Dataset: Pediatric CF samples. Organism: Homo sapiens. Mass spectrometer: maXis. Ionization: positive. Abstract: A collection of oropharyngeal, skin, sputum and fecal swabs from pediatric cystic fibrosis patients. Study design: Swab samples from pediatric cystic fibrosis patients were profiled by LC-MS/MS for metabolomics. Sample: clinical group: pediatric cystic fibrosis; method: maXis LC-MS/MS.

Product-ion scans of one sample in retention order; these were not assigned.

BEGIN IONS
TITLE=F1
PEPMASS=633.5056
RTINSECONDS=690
117.0881 10
139.1126 10
147.1130 8
151.0908 10
153.0929 9
158.9439 9
162.9907 15
180.1845 9
221.1148 9
227.9523 8
237.1447 8
307.2622 14
307.2878 9
308.2641 10
309.2781 17
317.1680 70
318.1750 60
319.1794 14
337.1014 15
347.2105 13
363.1447 9
365.1307 12
395.3585 11
448.2884 9
505.3264 9
630.4732 31
631.4825 55
633.5046 100
END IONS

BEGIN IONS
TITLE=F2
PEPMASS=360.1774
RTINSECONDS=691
104.9945 4
105.0294 100
105.0630 4
106.0325 20
107.0342 4
135.0789 3
163.0708 70
164.0742 13
260.1259 4
269.2962 3
272.1723 3
END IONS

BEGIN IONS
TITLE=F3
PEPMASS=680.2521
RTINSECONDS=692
227.1952 1
337.1013 48
338.1049 8
339.1059 1
365.1330 100
365.2547 1
366.1359 22
367.1411 5
677.5243 1
END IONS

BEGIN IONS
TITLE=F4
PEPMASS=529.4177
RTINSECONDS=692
97.0621 13
97.0953 6
148.1113 6
153.0867 7
175.0324 5
189.1258 6
190.0436 5
217.1187 20
227.1948 100
227.2639 8
228.2044 5
241.1126 5
245.1423 8
247.1635 6
311.2115 5
391.3250 5
526.4158 4
527.4066 6
529.4240 17
END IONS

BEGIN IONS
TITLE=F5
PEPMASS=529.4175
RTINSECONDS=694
158.9614 20
215.1209 5
217.1133 13
217.9464 4
218.1162 5
218.1313 7
227.1980 100
257.2472 4
259.0948 7
313.2757 7
337.1033 4
345.2918 6
366.1353 6
513.3849 4
527.4251 7
529.4144 5
END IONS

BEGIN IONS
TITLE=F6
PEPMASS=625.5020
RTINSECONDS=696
110.9461 3
121.0947 3
139.0700 3
141.0874 3
151.1129 4
153.0867 9
165.0862 3
183.0984 10
195.0996 12
205.1206 3
209.1143 3
211.0919 3
213.1050 5
227.2000 5
233.0759 2
277.1772 17
287.1910 3
295.1855 4
296.1917 4
315.1539 4
317.1705 28
327.2202 3
337.0921 3
337.1161 4
343.2172 6
623.4617 8
623.5168 7
625.4976 100
END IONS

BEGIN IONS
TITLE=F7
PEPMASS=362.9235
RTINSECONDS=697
89.0527 12
105.0297 100
106.0350 26
119.0427 8
119.0806 7
124.0779 7
163.0720 77
164.0739 23
165.0761 9
189.0209 11
226.9516 17
227.1275 9
243.0927 14
243.1174 8
274.1250 9
293.1301 8
323.0617 6
324.3525 9
361.1868 11
361.2182 10
END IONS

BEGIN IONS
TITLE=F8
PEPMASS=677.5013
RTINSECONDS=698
223.1260 1
255.2269 2
337.1022 42
338.1031 7
365.1329 100
366.1364 23
367.1411 1
612.4109 1
675.5046 1
677.5027 3
END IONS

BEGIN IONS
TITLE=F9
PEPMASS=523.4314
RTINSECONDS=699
121.0987 9
157.0915 11
175.0277 9
215.0957 8
263.0700 6
271.9427 10
337.0886 9
457.3810 8
481.3575 6
503.4048 8
521.2708 6
523.4343 100
END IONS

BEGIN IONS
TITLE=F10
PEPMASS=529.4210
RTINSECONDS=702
139.0200 6
145.0960 5
158.9610 10
217.1219 4
226.9471 9
227.1984 100
228.1970 4
243.1293 10
245.1552 5
254.9789 5
263.0002 5
309.1300 6
315.2902 5
513.3557 5
513.3935 9
529.4228 31
END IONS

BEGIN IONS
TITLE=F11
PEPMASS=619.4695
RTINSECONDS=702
95.0818 8
99.0443 13
123.0752 6
125.0905 6
139.1052 10
149.1432 9
153.1341 10
187.1440 7
189.1624 8
209.0713 6
209.1118 9
211.0913 6
223.1288 5
227.1976 100
228.2032 12
254.2416 10
273.2658 7
304.1935 6
311.2743 6
337.1057 5
365.1381 12
366.1380 6
380.2512 5
383.2938 6
395.3663 6
549.4150 6
617.4724 8
619.4606 36
END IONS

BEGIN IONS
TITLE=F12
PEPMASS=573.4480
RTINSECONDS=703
119.0737 4
124.0915 5
134.9974 4
158.9789 4
183.1655 4
227.1979 100
228.2024 13
228.9851 4
231.1205 5
233.1117 43
234.1205 4
253.9254 4
255.2219 4
261.1062 8
261.1448 14
269.2412 4
281.0050 5
287.1663 5
291.1917 27
292.1973 11
319.2248 5
337.0990 16
338.0915 4
353.2691 6
365.1382 10
365.2352 6
571.4510 7
573.4489 25
END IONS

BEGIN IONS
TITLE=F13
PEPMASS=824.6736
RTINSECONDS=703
89.0549 8
91.0478 8
181.1164 7
184.0704 7
225.1215 7
226.9451 11
227.1580 8
255.1231 6
255.2285 100
255.2803 9
263.2334 8
268.9804 7
272.1493 7
289.1861 9
298.1380 9
337.0988 8
352.8819 7
411.3620 15
460.3498 7
477.3273 7
541.3049 7
619.4437 7
692.5941 19
697.4763 8
789.5624 8
822.5833 13
822.9443 15
824.6799 39
END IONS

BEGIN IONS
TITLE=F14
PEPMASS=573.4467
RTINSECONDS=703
133.1081 4
134.9983 4
147.1121 4
151.1028 4
162.9929 4
169.1604 5
202.9571 4
215.1878 3
227.1969 100
228.1994 5
233.1133 34
233.2332 4
234.1105 5
261.1083 8
261.1411 5
289.1754 7
291.1883 32
291.2739 4
292.1862 4
307.2572 3
319.2149 5
337.0980 10
338.1027 6
360.1068 4
365.1337 4
433.2652 4
571.4167 3
573.4456 20
END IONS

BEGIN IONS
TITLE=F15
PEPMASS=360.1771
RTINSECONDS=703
105.0281 100
105.0764 3
106.0328 20
136.0815 3
163.0376 2
163.0718 47
233.1692 2
313.1819 3
322.1942 2
END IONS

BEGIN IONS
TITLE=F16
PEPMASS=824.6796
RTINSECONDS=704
115.0693 7
137.1002 7
184.0727 10
193.1172 10
215.1434 7
223.1626 7
226.9426 8
255.2271 100
256.2283 22
256.3178 6
279.1987 12
282.2401 6
283.2365 10
315.2961 8
337.1038 13
339.2113 8
365.1324 13
399.2287 8
411.3523 14
454.3356 7
533.3481 9
542.3048 7
545.3975 7
627.4431 7
692.5773 8
820.6459 7
822.6517 9
824.6799 19
END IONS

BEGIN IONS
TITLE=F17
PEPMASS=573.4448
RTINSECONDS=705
109.0577 6
128.0725 5
133.0813 4
143.0767 5
173.0921 4
195.1075 6
227.1978 100
228.2003 14
228.2339 4
232.9971 4
233.1121 59
234.0245 4
234.1203 9
255.0042 4
261.1111 7
261.1411 16
263.1578 6
279.2143 4
287.1547 4
291.1841 18
292.1931 8
337.1054 15
338.1161 4
365.1341 17
464.3067 4
571.3804 4
571.4327 6
573.4515 16
END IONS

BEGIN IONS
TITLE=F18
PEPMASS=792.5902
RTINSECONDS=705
97.0893 5
137.0974 7
147.0094 6
184.0696 15
211.1241 6
221.0701 5
234.0252 5
269.2310 6
291.2216 6
351.9236 6
365.1369 10
373.2440 6
399.3564 8
446.2307 6
447.3307 5
451.3795 6
481.3600 6
551.4623 5
600.1699 5
652.4900 5
667.4257 6
733.5090 5
759.5458 7
789.5190 5
789.5844 11
790.5809 23
791.0200 6
792.5916 100
END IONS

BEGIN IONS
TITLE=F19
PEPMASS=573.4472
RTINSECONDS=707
101.0569 4
149.0908 5
158.9648 4
159.0980 5
168.0334 4
227.1613 4
227.1947 100
227.2648 4
228.1983 18
233.0229 5
233.1107 18
234.0298 4
261.1039 11
261.1485 12
263.1624 14
269.1583 4
269.2457 5
291.1900 27
303.1126 5
311.1678 5
322.9871 4
337.0717 4
337.1087 8
365.1344 12
366.1353 4
410.3366 4
514.4222 4
573.4426 8
END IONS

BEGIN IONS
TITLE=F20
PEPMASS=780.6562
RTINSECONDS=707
95.0796 6
123.0455 7
133.0810 10
146.9786 8
147.0087 5
173.1327 5
181.1493 6
191.1446 5
223.0971 5
223.1243 7
226.9480 6
255.2307 100
256.2318 22
283.1706 6
299.0653 8
337.0970 9
344.1936 5
361.1997 7
365.1444 8
379.2354 6
411.3313 5
461.3682 7
651.4631 5
712.5757 5
723.4896 16
777.5587 8
778.5500 10
780.6453 15
END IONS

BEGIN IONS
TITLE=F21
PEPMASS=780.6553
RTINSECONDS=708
133.0846 4
141.0809 5
169.0457 4
179.1289 5
221.0866 5
255.2281 100
256.2372 19
277.1934 4
299.2509 7
305.2067 5
315.2997 5
321.2375 5
334.2042 6
339.2418 4
365.1804 4
371.2741 5
373.2368 5
410.2704 5
463.2767 5
500.2661 4
569.5054 6
575.5079 4
695.4772 4
777.5621 14
778.5394 6
778.5763 10
778.6384 4
780.6489 15
END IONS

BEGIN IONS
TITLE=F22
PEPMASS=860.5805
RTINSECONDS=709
95.0822 7
137.1042 7
169.0969 7
175.1275 7
191.1366 7
195.1436 10
225.0949 7
237.2117 7
264.1760 7
277.1726 7
365.1338 7
438.2705 10
485.3883 8
496.3292 7
545.4393 7
549.4150 9
577.4421 7
662.6065 8
728.5190 7
792.5128 6
792.5912 100
793.0770 6
793.5865 47
793.6648 7
794.6008 14
814.5837 12
857.6558 10
858.6691 7
END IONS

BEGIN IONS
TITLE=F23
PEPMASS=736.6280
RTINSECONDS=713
95.0352 11
113.0898 7
181.1483 6
184.0697 19
199.1706 7
219.1699 7
226.9446 12
233.1392 8
253.1941 7
255.2274 100
256.2296 22
261.1800 6
283.1681 12
297.2323 7
309.2772 6
317.2017 7
343.2255 7
360.2248 8
365.1365 9
378.2339 8
379.2101 8
419.2287 7
496.3420 8
533.4260 8
584.8958 6
733.5266 8
733.6132 8
734.6112 10
END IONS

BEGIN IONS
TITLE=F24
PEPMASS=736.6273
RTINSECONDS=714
109.0612 5
109.0985 4
168.1046 5
175.0905 5
181.0823 4
184.0717 15
209.1139 4
215.1955 4
217.1930 6
226.9457 6
237.1058 6
255.2298 100
256.2316 19
257.2342 7
261.1425 5
280.2306 4
299.2487 7
302.7103 5
309.2793 7
411.3592 7
412.3569 6
486.3560 5
587.4529 4
602.5530 5
733.5464 6
733.6122 8
734.6159 5
736.6314 11
END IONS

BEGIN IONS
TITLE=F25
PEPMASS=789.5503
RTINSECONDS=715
124.0848 7
136.9552 6
155.1044 8
184.0699 37
185.0778 10
207.1050 7
293.2523 6
297.0993 11
310.2024 6
326.0228 7
336.9192 7
337.0995 23
337.2921 6
338.3077 6
353.1658 8
377.3040 6
439.3818 7
445.2336 18
461.2586 7
531.4004 6
605.5585 8
712.4131 7
785.6143 31
786.5885 26
786.6962 9
787.5965 26
787.6848 7
789.5525 100
END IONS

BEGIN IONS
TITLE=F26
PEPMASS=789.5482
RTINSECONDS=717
95.0797 8
124.0793 6
139.0730 6
147.1105 7
183.0932 7
184.0710 46
184.1320 6
185.0791 5
195.0974 6
227.1323 6
279.0910 6
297.0941 5
298.0988 13
300.1057 6
315.0908 6
354.1638 6
370.4387 5
445.2308 10
446.2321 16
507.0450 7
677.4084 6
729.5176 9
785.6177 24
786.5695 24
786.6209 20
787.5870 35
787.6777 6
789.5438 100
END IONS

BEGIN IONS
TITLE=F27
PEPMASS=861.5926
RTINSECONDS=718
117.0868 6
167.9778 6
214.1225 5
284.1577 5
284.9080 5
337.1076 6
365.1378 6
366.1380 6
387.9517 6
417.1996 5
439.7937 6
505.3310 5
523.4022 7
549.3912 6
549.4273 7
663.5945 9
678.5950 8
680.6121 9
728.9952 7
791.5834 5
792.5945 100
793.5941 59
794.6127 11
814.5711 6
858.6912 6
859.5995 8
859.7133 5
861.5940 6
END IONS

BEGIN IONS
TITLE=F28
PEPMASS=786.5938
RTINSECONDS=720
124.9983 8
177.1260 7
183.1030 7
184.0694 100
217.0782 15
217.1384 9
218.0986 16
235.0484 8
235.0987 12
261.0725 11
269.0330 8
279.0855 30
279.2726 8
297.0958 75
337.1025 20
353.1587 22
354.1602 8
409.2315 8
445.2306 40
452.3467 9
505.3854 10
547.0163 8
677.4497 9
724.4958 9
730.5262 10
783.5966 16
784.5956 19
786.5865 80
END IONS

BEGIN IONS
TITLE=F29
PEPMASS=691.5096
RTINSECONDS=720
141.1645 8
151.0999 9
166.1086 8
187.1396 9
188.0304 8
190.0135 10
221.1391 8
226.9446 18
255.2282 100
255.2890 11
256.2351 14
299.2555 10
334.2291 9
342.2025 8
361.2332 15
377.2405 9
380.1040 9
387.3241 8
397.3684 8
403.2526 10
404.2452 30
493.3791 9
579.3728 11
612.9387 9
689.5170 38
689.6093 11
689.6777 9
691.5115 50
END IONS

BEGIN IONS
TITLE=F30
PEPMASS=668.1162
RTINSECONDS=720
95.0799 21
117.0847 51
149.0901 25
157.1201 21
175.1288 25
195.0974 27
233.1714 28
247.8288 23
291.2108 20
293.1725 59
331.2015 21
337.1044 37
351.1051 20
351.2227 31
366.1351 21
380.2435 33
389.2482 20
409.2679 35
438.2863 23
438.7970 18
445.2708 20
447.2853 40
448.3100 25
496.8334 24
505.3469 18
633.5220 30
665.5496 21
668.1238 100
END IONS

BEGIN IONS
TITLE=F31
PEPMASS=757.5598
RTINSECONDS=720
113.0558 10
131.0836 7
158.9677 6
183.1312 5
184.0679 100
204.1795 7
226.9538 9
271.1634 6
306.2133 6
307.2609 5
313.1880 7
333.1789 8
337.0961 6
338.2895 6
339.2846 11
365.1354 7
366.1350 8
395.3314 6
411.3597 6
445.2249 22
445.2672 7
475.2468 7
477.2990 6
477.3336 7
612.4724 7
622.4826 6
755.5422 16
757.5645 49
END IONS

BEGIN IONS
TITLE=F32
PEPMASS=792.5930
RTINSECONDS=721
98.9838 2
119.0636 2
193.1564 2
226.9651 2
231.1427 2
248.8696 2
283.2701 2
305.1677 1
307.1827 3
335.1240 2
376.1687 2
420.7810 2
453.9391 2
461.1545 2
481.2741 2
604.7353 2
619.5144 2
673.4481 2
679.4531 2
720.6246 2
729.5295 2
732.5444 2
788.5797 2
789.5488 12
789.6705 1
790.2455 2
790.5650 19
792.5959 100
END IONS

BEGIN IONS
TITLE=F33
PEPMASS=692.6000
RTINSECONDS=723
133.0866 4
141.0868 5
181.0855 6
183.1057 6
209.1096 5
226.9448 6
255.2295 100
256.2316 26
325.2166 5
328.2448 5
338.0952 4
347.2409 7
352.8065 5
365.1311 14
371.2523 5
401.3622 5
423.0426 5
524.3428 5
554.9867 5
611.4138 4
660.9411 5
667.7654 5
668.1069 4
680.4470 4
689.5206 10
689.5792 6
690.4986 13
690.5929 6
END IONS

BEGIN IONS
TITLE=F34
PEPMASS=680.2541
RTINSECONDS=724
243.0952 1
337.1025 49
338.1080 13
365.1340 100
366.1364 30
367.1347 3
399.2125 1
END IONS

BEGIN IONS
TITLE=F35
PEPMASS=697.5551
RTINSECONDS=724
133.0614 6
135.0977 6
149.0123 5
189.1359 8
201.1607 5
216.9132 5
221.1343 6
232.9060 5
233.0327 7
249.1846 6
255.2294 13
256.2333 5
271.2027 7
277.2159 8
280.1608 6
332.2224 7
337.0951 7
351.2625 5
419.2668 6
420.7912 5
423.9319 7
441.3093 6
445.9578 6
453.3206 6
694.6124 5
695.4743 5
695.5565 26
697.5571 100
END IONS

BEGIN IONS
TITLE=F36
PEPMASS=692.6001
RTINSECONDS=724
108.0843 6
111.1132 4
117.0863 5
149.0865 4
189.1305 5
209.1089 4
215.2308 4
239.1410 5
255.2283 100
256.2326 14
263.9565 4
309.2726 5
331.2021 4
337.1046 5
380.7666 4
381.1212 4
385.2262 5
401.9075 4
554.3788 6
579.3905 4
603.4075 4
608.4860 5
686.1348 6
689.5277 6
690.5077 5
690.5383 4
690.5856 6
692.6023 5
END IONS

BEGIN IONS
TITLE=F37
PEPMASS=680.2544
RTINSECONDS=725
337.1019 42
338.1052 11
365.1341 100
366.1380 21
367.1378 4
END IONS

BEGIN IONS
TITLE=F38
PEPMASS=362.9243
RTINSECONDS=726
90.9717 24
104.9649 4
105.0290 83
106.0335 14
127.0674 5
153.1239 3
163.0712 100
164.0745 19
165.0769 5
166.0846 5
226.2415 4
226.9503 4
243.0919 28
279.1177 5
291.1869 6
319.1716 8
326.2146 4
347.3103 5
END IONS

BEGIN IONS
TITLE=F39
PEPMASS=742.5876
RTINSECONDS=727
95.0783 24
140.9707 19
149.1258 20
152.0735 23
169.0817 21
201.1651 24
205.9829 23
217.1571 18
226.9462 51
263.2502 17
267.1508 16
283.2646 25
317.1906 17
319.2219 19
337.1025 21
395.3712 23
399.3372 19
403.2177 23
411.3530 37
413.1896 18
444.2711 19
458.2872 20
577.5291 23
602.4985 21
603.5140 20
605.5508 34
740.6156 23
742.5800 100
END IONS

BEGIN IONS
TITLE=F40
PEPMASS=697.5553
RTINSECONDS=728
97.0680 7
107.0818 6
109.1370 7
135.1047 5
196.1090 5
226.9473 5
247.2026 5
255.2393 5
256.2322 15
258.2371 5
264.2639 5
283.2725 6
284.2681 4
338.1055 5
345.2388 7
355.8572 7
411.2457 5
415.2683 6
416.2901 5
441.3273 5
447.2850 5
491.1882 4
496.8488 5
658.5951 5
695.2048 6
695.4653 8
695.5592 9
697.5587 100
END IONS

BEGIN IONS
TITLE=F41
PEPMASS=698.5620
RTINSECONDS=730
111.0768 8
133.0791 8
209.1198 7
215.1749 8
226.9527 21
243.1104 10
251.1337 11
251.7437 10
262.9880 9
275.2166 9
277.2738 7
284.2608 7
296.9788 10
302.2347 8
333.2384 18
365.1379 9
367.2474 8
385.1879 8
401.2475 8
441.3161 9
554.3614 7
561.0272 8
631.6279 9
695.5401 15
696.5027 10
696.5453 18
696.9796 8
698.5617 100
END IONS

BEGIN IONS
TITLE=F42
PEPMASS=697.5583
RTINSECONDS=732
100.0450 5
120.9627 5
123.0733 5
134.0871 6
157.1155 5
163.0270 6
184.2096 5
200.9518 5
209.1139 11
216.9198 8
226.9618 5
235.1560 5
249.1492 7
255.2230 7
257.2347 11
272.9753 4
283.2582 5
301.2138 5
311.1401 5
337.0733 5
377.2679 5
387.2126 7
401.2308 9
539.2514 5
627.4871 5
694.5880 11
695.5415 9
697.5612 100
END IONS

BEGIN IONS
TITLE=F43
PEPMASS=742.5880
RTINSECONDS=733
95.0770 21
127.0715 19
158.9548 16
169.1500 18
184.0643 26
191.1877 15
205.1526 15
210.1129 14
226.9472 39
227.1261 16
251.1119 17
263.1879 16
265.2510 19
268.9640 20
288.0093 15
295.2545 15
298.2718 17
353.8066 15
368.8736 15
503.3223 20
605.5473 27
674.5681 16
675.4960 19
675.5979 15
723.9886 18
739.5577 31
740.4781 15
742.5907 100
END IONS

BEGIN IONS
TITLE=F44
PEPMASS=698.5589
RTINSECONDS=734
98.0586 18
111.0750 14
112.0799 13
125.0553 19
158.9585 18
163.0755 15
165.1121 15
215.1713 14
217.1138 14
261.2095 14
266.2555 12
276.1296 12
280.2237 12
283.2570 13
310.9608 16
326.2107 20
338.1104 17
401.2319 77
402.2278 15
403.3058 14
411.2973 14
463.2011 13
695.5420 13
695.5795 19
696.5190 26
696.6231 12
697.0084 13
698.5574 100
END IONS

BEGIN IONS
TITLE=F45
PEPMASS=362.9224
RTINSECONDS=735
90.9719 14
90.9932 7
105.0294 78
106.0318 33
119.0807 10
125.0905 5
147.1142 4
158.9609 10
163.0712 100
164.0739 15
165.1660 6
166.9108 6
226.9469 4
243.0934 25
271.1436 4
319.0776 4
320.1680 5
361.2050 5
END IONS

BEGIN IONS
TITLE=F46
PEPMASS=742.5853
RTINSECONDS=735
124.0894 13
148.1003 18
149.0931 20
183.1039 20
184.0750 25
213.1460 14
226.9474 50
283.2566 14
298.9666 14
363.2318 15
365.1322 16
373.1995 14
383.3574 15
411.3592 31
412.3531 23
416.3717 19
430.2628 20
468.9166 15
480.3608 15
496.3717 25
529.4122 14
605.5349 31
636.8622 15
738.6330 17
739.5592 20
739.6161 28
740.6030 24
742.5849 100
END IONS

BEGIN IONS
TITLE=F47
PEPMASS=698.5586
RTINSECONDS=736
89.0544 13
163.0784 16
170.9569 15
172.0935 16
175.0986 14
185.1105 16
191.1692 14
218.1978 16
226.9473 17
257.2354 16
260.2500 14
267.1485 25
283.2581 19
381.1754 13
384.2106 17
387.2116 15
401.2278 22
430.9329 16
457.3549 13
465.4515 14
627.4947 20
655.5060 15
681.6528 19
695.5344 36
695.9651 17
696.5432 13
696.6019 24
698.5595 100
END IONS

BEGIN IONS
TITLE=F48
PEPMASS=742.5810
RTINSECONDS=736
147.0776 16
151.1460 19
161.1287 16
165.1018 16
170.1206 16
171.9934 20
184.0754 29
192.0900 16
226.9485 38
275.1980 20
283.2604 46
310.8271 20
347.1827 19
364.2952 19
395.3528 16
402.2827 16
411.3557 58
501.4350 18
603.5313 20
605.5517 22
606.5739 19
649.4117 17
703.5275 21
739.5169 19
739.5942 24
740.4774 16
740.6229 16
742.5920 100
END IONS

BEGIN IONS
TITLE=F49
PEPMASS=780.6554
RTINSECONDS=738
117.1010 5
133.0841 4
146.9811 8
151.1094 4
153.0898 4
207.1405 4
241.2148 5
255.2290 100
256.2316 15
283.2615 6
302.9818 4
355.0591 4
389.3070 5
427.2830 4
459.2881 4
465.3443 4
482.7361 4
577.5085 6
599.4910 6
641.4340 4
641.9147 4
723.4941 8
724.4860 4
776.6146 8
777.5978 12
778.5898 6
778.6566 5
780.6656 5
END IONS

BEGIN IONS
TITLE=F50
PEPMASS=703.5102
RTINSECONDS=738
158.9603 4
159.0383 2
163.1086 2
164.0876 2
175.1100 4
176.1386 4
180.0681 4
186.1223 3
226.9503 14
227.9576 3
283.2588 2
331.2015 3
365.0650 2
365.1328 100
365.2018 2
365.2323 2
366.1252 4
390.2672 3
393.2216 3
407.2015 3
447.3021 4
479.2455 2
500.4107 3
591.3697 8
666.4927 2
700.5659 2
701.5363 4
703.5111 20
END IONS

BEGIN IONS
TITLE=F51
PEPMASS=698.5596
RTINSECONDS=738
109.0617 11
137.1232 13
167.1024 14
177.0796 13
181.0486 41
185.1962 12
207.0596 15
229.1586 11
235.0568 13
252.8788 11
253.0681 47
264.2611 13
278.2458 12
282.2753 13
283.2594 11
318.2939 11
319.3286 13
337.0984 28
385.9804 11
401.2314 19
411.2511 18
413.2509 15
421.2318 11
496.4583 11
629.4391 10
695.5450 16
696.5384 13
698.5583 100
END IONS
